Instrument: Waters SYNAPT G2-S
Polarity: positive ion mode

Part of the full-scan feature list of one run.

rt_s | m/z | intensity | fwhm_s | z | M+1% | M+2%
357 | 1102.193 | 1.3e4 | 6 | - | - | -
357 | 892.062 | 1.2e4 | 6 | - | - | -
359 | 1039.409 | 1.6e5 | 7 | - | - | -
359 | 1100.541 | 1.6e5 | 9 | 1 | 100 | -
359 | 1101.721 | 1.3e5 | 10 | - | - | -
359 | 1170.389 | 1.3e5 | 14 | 2 | 72 | -
359 | 1170.640 | 1.2e5 | 11 | - | - | -
359 | 1040.569 | 1.1e5 | 11 | - | - | -
359 | 1169.326 | 1.1e5 | 13 | - | - | -
359 | 1100.601 | 1.1e5 | 14 | - | - | -
359 | 1166.195 | 1.1e5 | 6 | - | - | -
359 | 1039.344 | 1.1e5 | 13 | - | - | -
359 | 984.963 | 1.0e5 | 8 | - | - | -
359 | 1170.704 | 1.0e5 | 11 | - | - | -
359 | 985.750 | 9.6e4 | 12 | - | - | -
359 | 1100.659 | 9.4e4 | 14 | - | - | -
359 | 1101.136 | 8.0e4 | 11 | - | - | -
359 | 1039.289 | 7.6e4 | 15 | - | - | -
359 | 1040.624 | 7.5e4 | 14 | - | - | -
359 | 1101.954 | 7.4e4 | 8 | - | - | -
359 | 984.909 | 7.1e4 | 12 | - | - | -
359 | 1099.946 | 7.1e4 | 3 | - | - | -
359 | 936.614 | 4.6e4 | 13 | - | - | -
359 | 1038.168 | 3.1e4 | 3 | - | - | -
359 | 1122.492 | 2.7e4 | 8 | - | - | -
359 | 1168.258 | 2.4e4 | 7 | - | - | -
359 | 1176.574 | 2.2e4 | 9 | - | - | -
360 | 1170.329 | 1.8e5 | 5 | - | - | -
360 | 1101.485 | 1.8e5 | 11 | - | - | -
360 | 1170.514 | 1.3e5 | 11 | 1 | 15 | -
360 | 1040.683 | 1.2e5 | 6 | - | - | -
360 | 1101.661 | 1.2e5 | 12 | - | - | -
360 | 1100.482 | 1.2e5 | 12 | - | - | -
360 | 1169.138 | 1.1e5 | 11 | - | - | -
360 | 1097.547 | 1.1e5 | 5 | - | - | -
360 | 1100.780 | 1.0e5 | 13 | - | - | -
360 | 1170.577 | 9.8e4 | 11 | - | - | -
360 | 1036.733 | 9.7e4 | 5 | - | - | -
360 | 1039.741 | 8.8e4 | 10 | 1 | 55 | -
360 | 1098.016 | 8.8e4 | 3 | - | - | -
